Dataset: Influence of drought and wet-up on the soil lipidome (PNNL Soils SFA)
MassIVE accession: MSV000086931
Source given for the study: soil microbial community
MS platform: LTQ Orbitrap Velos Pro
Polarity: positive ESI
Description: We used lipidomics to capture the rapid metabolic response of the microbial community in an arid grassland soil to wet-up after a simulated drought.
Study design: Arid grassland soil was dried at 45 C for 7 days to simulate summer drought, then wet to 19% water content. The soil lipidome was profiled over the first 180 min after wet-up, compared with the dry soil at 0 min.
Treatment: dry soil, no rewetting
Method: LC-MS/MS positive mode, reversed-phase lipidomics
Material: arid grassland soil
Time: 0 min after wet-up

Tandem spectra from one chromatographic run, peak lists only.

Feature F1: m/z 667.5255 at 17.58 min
154.9592[68];169.1221[35];211.0516[154];249.2976[40];267.2452[99];269.2627[632];285.2402[241];287.2459[53];299.2599[42];303.2658[200];322.2162[117];323.2679[147];337.2686[48];365.2672[77];379.3291[327];382.4185[33];383.3338[43];384.3942[34];397.3219[155];401.3553[37];410.4104[214];411.3775[98];439.2439[155];457.3325[139];495.4685[433];512.9527[107];513.5975[843];543.2751[99];593.4896[580];630.6617[41];631.6172[76];634.6172[36];635.6704[40];648.6573[279];649.6207[1000];650.5284[49].

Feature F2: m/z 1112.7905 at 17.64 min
592.3603[46];625.4431[44];629.4344[17];643.3550[429];647.3970[28];657.4749[47];661.3810[1000];662.3356[15];675.4849[100];679.4337[19];766.7642[33];898.7543[16];929.7554[16];947.7626[53];1094.8805[229].

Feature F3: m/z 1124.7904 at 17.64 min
478.3403[14];592.3890[43];625.3724[51];629.4314[20];643.4027[501];644.1116[17];647.3814[20];661.3862[1000];662.1816[40];679.4784[22];759.7189[13];941.7783[24];959.7031[38];1066.7760[12];1088.8931[16];1106.8114[293].

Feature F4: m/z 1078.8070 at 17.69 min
395.2081[14];496.2994[18];558.6005[23];581.5324[17];591.5112[21];609.4537[238];623.4998[34];624.8077[14];627.4095[1000];628.2783[53];641.4309[29];645.5834[18];655.5245[29];747.5948[15];766.6216[15];783.5317[13];800.3915[16];801.6578[13];812.6922[15];843.8671[12];890.8530[13];906.9890[16];929.4006[14];940.6241[17];947.8110[61];950.5505[14];983.6337[27];984.7689[22];1010.6091[51];1024.8208[13];1032.7352[24];1035.8888[12];1042.9479[35];1046.7368[29];1060.8442[513];1061.7633[81].

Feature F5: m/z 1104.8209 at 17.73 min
409.4604[14];558.0984[17];591.3338[29];605.5304[26];609.4094[266];621.6498[18];627.4230[1000];628.2663[22];640.5751[18];641.5212[42];645.5239[13];655.5818[17];736.6830[20];798.7719[14];809.7420[13];821.7001[13];826.5829[30];866.7745[13];874.8461[13];942.8604[13];968.8270[16];973.8882[19];980.8641[14];1018.8862[14];1036.7524[13];1041.9695[15];1043.0127[13];1046.8684[323];1060.9625[17];1068.9199[68];1069.7610[23];1072.1302[19];1072.8671[35];1074.9685[14];1077.0477[15];1086.9395[371].

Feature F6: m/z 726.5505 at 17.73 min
184.0459[10];384.4401[14];412.4022[11];453.4490[20];454.4346[12];471.4313[45];472.4128[35];489.4768[40];490.4545[22];546.5053[86];564.5148[31];566.7452[10];567.5480[89];571.5880[11];584.5937[71];585.5497[564];654.7160[11];663.6794[14];665.7686[24];666.5492[13];667.6091[13];668.6703[32];672.7046[18];680.5881[18];681.6783[15];682.8209[15];683.5825[71];689.8508[31];690.7120[117];691.5997[39];694.5564[20];698.5024[13];707.6824[226];708.6403[1000];709.6096[52].

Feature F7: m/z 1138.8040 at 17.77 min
526.3631[12];592.3264[67];606.5330[18];625.3651[73];627.5175[22];628.4295[28];629.5114[17];639.4697[24];643.4078[516];657.4214[186];661.4080[1000];662.1958[17];675.4095[399];679.3209[25];759.7068[18];777.7350[12];878.9349[11];955.7948[28];973.7859[48];1080.7789[69];1102.9204[20];1120.9003[302].

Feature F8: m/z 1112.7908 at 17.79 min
496.3279[10];544.4708[12];578.5579[14];592.3900[53];606.2524[11];611.5219[10];625.5063[59];629.3542[75];643.4222[473];647.5015[144];657.4050[89];661.4066[1000];662.5693[23];675.4180[213];679.4686[35];852.6689[11];898.6982[10];929.8405[18];947.9076[45];965.7934[14];1094.8328[287].

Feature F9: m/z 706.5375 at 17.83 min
165.0782[12];184.0095[1000];411.4417[18];412.4564[18];429.3482[26];464.3515[12];482.4832[18];537.5168[16];550.5355[18];551.6065[23];565.5391[227];631.7134[15];632.6838[12];670.6409[23];671.5916[11];674.5435[11];687.7299[96];688.7562[320];689.5557[576].

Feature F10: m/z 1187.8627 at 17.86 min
300.2208[44];510.6066[43];572.5835[74];595.8865[52];607.6185[81];658.6754[38];662.6016[145];741.6880[65];757.5188[53];762.2723[38];795.5165[62];819.7653[91];859.5837[48];881.8584[45];913.7317[50];934.8604[43];952.1103[53];957.0710[45];1000.9928[58];1007.9147[70];1068.9480[50];1078.1274[92];1085.9369[38];1093.6516[52];1118.0311[39];1119.9508[58];1120.8674[64];1123.8657[62];1128.9774[71];1132.2816[62];1136.0698[42];1145.0662[52];1152.0535[96];1153.7070[41];1169.8907[1000];1170.7644[186].

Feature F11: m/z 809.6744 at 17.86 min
95.0851[36];103.8473[24];104.8884[27];107.0013[24];184.0728[1000];185.0764[258];186.0770[174];197.0833[31];255.2317[39];274.0822[25];306.1490[23];339.8448[27];490.9232[25];525.3151[70];527.3348[41];588.8369[28];605.6022[27];766.6266[49];770.1232[30];791.6231[84].

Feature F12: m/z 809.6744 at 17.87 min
184.0661[34];212.1900[26];253.1817[22];304.2872[20];306.1344[24];307.2589[20];334.3618[26];335.2104[22];374.3143[21];403.3826[36];428.4141[21];471.2274[72];525.4509[27];549.6383[23];550.4978[45];614.5426[26];656.7449[26];667.5733[29];696.5873[877];707.5987[78];728.6826[247];733.6999[26];735.5917[32];749.6964[34];751.4274[48];760.5946[32];763.6995[20];765.8041[20];766.6733[35];767.7393[26];773.6348[119];774.5430[23];777.7260[38];781.6553[26];791.6454[1000];792.6570[128].

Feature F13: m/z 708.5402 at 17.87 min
95.0850[32];96.0804[23];97.1006[25];105.0692[22];107.0851[16];109.1009[31];111.1162[23];119.0852[23];121.1010[21];123.1161[19];124.9996[18];133.1008[34];135.1165[19];147.1166[31];161.1323[15];184.0729[1000];185.0765[258];186.0772[92];217.1944[21];235.2051[35];252.2317[271];259.2414[90];276.2679[749];294.2782[75];318.2786[42];330.2798[25];348.2889[93];366.2973[15];472.3625[21];482.4708[135];498.4663[105];510.4655[208];512.4822[45];528.4761[93];530.4922[32];690.6431[17].

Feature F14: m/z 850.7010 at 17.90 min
354.3951[18];421.3876[20];424.2843[17];511.6689[13];561.6016[17];565.5063[15];572.3534[25];589.3890[12];620.6298[12];670.1566[20];671.6018[12];688.7197[33];690.5623[15];694.4827[14];696.7811[19];705.6056[17];728.8527[19];732.6221[17];765.8074[17];766.9662[13];768.0999[17];770.8103[15];787.5237[13];790.0641[19];790.7433[20];791.7248[17];792.6699[45];796.7970[21];806.7318[18];814.7197[116];815.7115[30];818.6397[37];822.7084[31];832.6709[1000];833.6524[110];841.8389[19].

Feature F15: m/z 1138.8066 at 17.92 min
93.9516[48];108.8603[56];138.8600[47];184.0680[66];187.1406[67];195.1163[57];213.8806[68];236.1274[50];281.9146[51];294.7134[55];300.1734[49];345.6707[52];429.3247[59];450.4335[92];461.2869[62];547.4398[166];625.3688[108];632.5318[153];643.3768[131];733.6691[47];835.7887[56];988.7260[61];1138.8110[1000].

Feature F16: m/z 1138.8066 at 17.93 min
592.5117[62];625.4460[64];643.4169[489];657.4390[32];661.4171[1000];662.1487[24];675.4664[66];679.4858[32];955.7913[29];973.8806[30];991.9291[10];1080.7341[56];1102.7949[15];1120.8669[267].

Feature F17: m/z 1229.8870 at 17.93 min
317.3678[67];496.3416[70];552.4226[97];561.6221[63];692.4313[66];695.5534[93];718.8807[71];729.7761[187];743.7662[113];761.7029[105];797.8013[62];801.4337[67];802.6176[75];808.2559[78];839.7011[76];900.8942[102];904.6119[79];917.5492[69];946.9283[65];953.8427[60];1035.8873[76];1083.7523[104];1084.8250[193];1099.8889[68];1116.5444[79];1128.1875[90];1149.8767[60];1158.0256[80];1161.3109[193];1168.0886[72];1172.0098[154];1184.0455[80];1186.0908[60];1197.5331[82];1211.7877[1000];1212.8187[95].

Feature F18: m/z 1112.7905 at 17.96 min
578.5240[10];592.4371[43];611.4321[13];625.3766[32];629.4654[99];643.4037[377];647.3763[196];648.1853[12];657.5971[10];661.4213[1000];662.0816[13];675.4830[43];679.4902[25];722.8073[16];766.6777[14];834.6027[17];912.8745[14];929.8388[28];947.8359[57];1068.8517[14];1076.9381[29];1080.8767[15];1084.9893[24];1094.8303[392];1095.9340[11].

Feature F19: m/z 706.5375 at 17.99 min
183.9731[1000];429.2817[25];482.3383[15];565.6268[21];670.6149[12];687.7673[39];688.8245[175];689.5392[432].

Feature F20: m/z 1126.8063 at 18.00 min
560.4883[13];592.4918[12];625.4128[19];643.4119[248];644.3036[11];657.3412[15];661.3724[1000];662.0598[30];662.7734[17];675.5542[45];689.4973[12];961.8553[33];980.1142[12];1082.8142[16];1090.9825[33];1095.0631[13];1108.7922[240].

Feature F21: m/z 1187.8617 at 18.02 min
582.3975[66];645.3380[61];661.4022[281];662.4466[262];663.4630[153];664.4515[168];720.3810[69];723.4446[63];749.6452[64];767.7101[60];792.3733[48];813.8928[51];817.7061[48];820.7834[56];867.6610[63];881.7472[47];891.8215[69];898.7561[68];907.6337[64];908.5514[51];971.7350[63];1029.7911[62];1031.7592[50];1049.3853[80];1112.7594[50];1118.5286[128];1127.7863[47];1128.8635[126];1129.8308[528];1134.5173[54];1144.9023[70];1151.4481[51];1152.0542[90];1155.6515[79];1169.9666[1000];1170.9316[144].

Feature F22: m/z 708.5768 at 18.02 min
184.0356[213];185.0283[45];236.1034[19];391.3489[12];409.3726[17];454.3859[340];455.3897[16];472.3823[1000];473.3552[26];510.5908[15];528.6023[20];546.5970[11];567.5350[24];672.7176[16];689.6306[59];690.6375[138];691.5494[15].

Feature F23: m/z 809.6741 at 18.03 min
124.9993[18];184.0729[1000];185.0764[323];186.0773[217];187.0812[21];227.2008[11];283.2625[12];791.6400[11];809.6732[48].

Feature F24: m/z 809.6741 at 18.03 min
184.0103[234];185.0493[65];186.0168[47];227.1389[20];283.2273[16];361.3796[14];429.4386[13];525.3572[16];527.4475[19];531.5749[16];543.5037[23];549.4009[14];550.6023[15];567.4177[14];619.6277[15];667.6853[18];695.9943[18];696.6833[142];707.6379[108];717.5527[13];728.7025[32];733.6329[23];741.5019[16];745.7686[14];749.0319[20];749.8179[37];751.6732[67];753.6543[18];755.7393[18];763.7488[24];765.6488[19];773.7382[126];777.7803[53];781.8256[25];791.7120[1000];792.7863[65].

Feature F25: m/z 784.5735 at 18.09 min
184.0587[1000];185.0144[252];186.0274[86];502.5115[10];503.3796[11];504.4505[10];521.4554[18];522.4052[13];594.6594[47];748.5952[18];766.6874[103].

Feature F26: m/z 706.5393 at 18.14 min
165.0846[16];183.9883[1000];184.8609[11];364.2926[34];365.3001[14];423.3252[13];429.3043[67];482.3903[13];550.5255[17];551.6210[28];565.5300[18];631.5981[17];648.5714[16];670.6599[12];671.5842[12];687.8298[50];688.8654[260];689.5375[859].

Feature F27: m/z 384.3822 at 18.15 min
93.0693[42];95.0850[183];97.0643[64];97.1006[468];100.0752[114];107.0851[81];109.1008[156];111.0800[97];111.1164[312];114.0909[169];121.1007[148];123.1165[89];125.0957[81];125.1320[92];128.1068[140];135.1165[175];137.1323[39];139.1112[81];142.1221[87];149.1321[155];153.1269[45];156.1378[56];163.1478[117];167.1429[32];170.1534[36];177.1631[51];191.1788[36];198.1845[32];212.2001[29];247.2419[48];248.2454[49];331.3351[163];349.3457[143];354.3720[137];366.3725[447];384.3852[1000].

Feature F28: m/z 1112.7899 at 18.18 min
512.2673[10];592.3273[44];625.3944[67];643.4068[534];647.3482[12];661.3428[1000];662.0922[23];679.4144[22];722.6653[20];929.8275[17];947.6757[31];1094.8929[223].

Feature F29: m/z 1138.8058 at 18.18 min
592.4993[39];625.3929[57];643.4341[471];657.4980[32];661.4148[1000];662.0433[17];675.5356[74];679.3616[19];955.8480[14];973.7405[33];1102.8335[12];1120.2260[14];1120.8536[193].

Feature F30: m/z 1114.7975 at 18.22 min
592.3795[25];593.5034[55];594.4246[31];625.4293[42];626.4640[52];627.4337[33];635.3681[15];643.4283[228];644.4257[535];645.3977[332];648.5157[22];649.4340[19];661.4325[495];662.4310[1000];663.4264[748];664.5962[20];680.5356[13];681.5580[18];786.5098[11];804.4103[20];931.6680[33];948.6533[19];949.8091[77];967.6292[23];976.5787[25];983.7838[35];1002.0045[27];1046.7588[42];1070.7537[40];1078.9502[28];1086.8701[23];1096.8284[540];1097.9010[16].

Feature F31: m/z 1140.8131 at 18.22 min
513.4088[23];592.3529[23];593.4125[49];594.4317[36];625.5200[32];626.4072[53];627.4799[48];643.4117[308];644.4233[502];645.3978[394];657.3681[10];658.5074[37];659.5320[26];661.4043[536];662.4304[1000];663.4163[740];664.4945[14];675.4332[29];676.4552[68];677.4850[45];679.3928[19];680.4070[17];681.4109[15];792.6127[11];956.8327[17];957.7250[43];975.0106[28];975.7949[56];993.7814[12];1082.7035[10];1096.9137[20];1104.8522[14];1122.8309[619].

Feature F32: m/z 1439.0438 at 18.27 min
1263.1050[1000];1264.1111[892].

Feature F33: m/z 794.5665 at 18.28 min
184.0048[1000];336.3423[23];500.3995[10];634.7427[18];658.6126[14];662.6098[19];676.6697[55];680.6398[23];694.7360[26];717.7824[12];734.5528[14];736.7670[29];748.7711[10];752.7443[40];758.7103[54];762.7771[20];776.7703[714];777.7380[16].

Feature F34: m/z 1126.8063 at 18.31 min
592.3884[68];625.4004[83];643.3997[497];657.3949[73];661.3901[1000];662.2815[17];675.3940[176];679.3984[25];747.5897[10];912.7644[11];943.8599[17];961.6276[50];1090.8695[18];1108.8029[270];1109.6477[13];1126.8009[219].

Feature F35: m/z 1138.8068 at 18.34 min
530.3841[12];592.4370[37];625.4141[40];629.4541[20];643.3929[544];644.1088[16];647.3946[38];657.3959[29];661.4128[1000];675.4975[57];679.2811[23];955.6817[31];973.7200[40];1110.8638[14];1120.8458[211].

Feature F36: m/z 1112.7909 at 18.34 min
512.5429[11];592.4081[32];625.3456[42];643.5241[503];647.5833[12];661.4393[1000];662.3110[19];679.4660[19];722.7710[31];766.8279[13];868.9344[12];929.7372[40];947.7558[23];1077.0687[16];1094.8430[245].

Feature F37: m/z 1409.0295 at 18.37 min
1233.1202[1000];1234.1240[860].

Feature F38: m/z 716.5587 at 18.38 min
184.0143[648];554.5306[181];561.5136[1000];574.6033[15];575.5801[48];680.7132[37];697.6039[98];698.6319[363];699.6783[17].

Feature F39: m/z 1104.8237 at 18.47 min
478.3632[23];496.3064[17];558.4401[45];591.3942[53];609.4041[442];627.4554[1000];645.4847[28];773.7048[15];892.7338[11];955.7344[25];973.7673[48];991.8179[15];1086.8406[220].

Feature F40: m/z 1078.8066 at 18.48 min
173.1283[174];183.1127[134];201.1231[330];227.1756[91];231.1704[118];296.1958[417];310.2117[131];314.2075[364];328.2254[102];379.2320[90];381.2836[90];397.2454[323];409.2787[156];424.4149[319];427.2918[167];434.4011[111];452.4091[251];478.2998[211];486.3274[98];496.3110[373];503.4158[151];514.3214[120];521.4302[893];539.4449[219];563.3904[149];581.4039[151];588.5056[178];591.3857[480];599.4099[92];606.5189[551];609.3958[1000];627.4044[314];634.5151[436];652.5281[120];747.5979[98];830.6310[105].
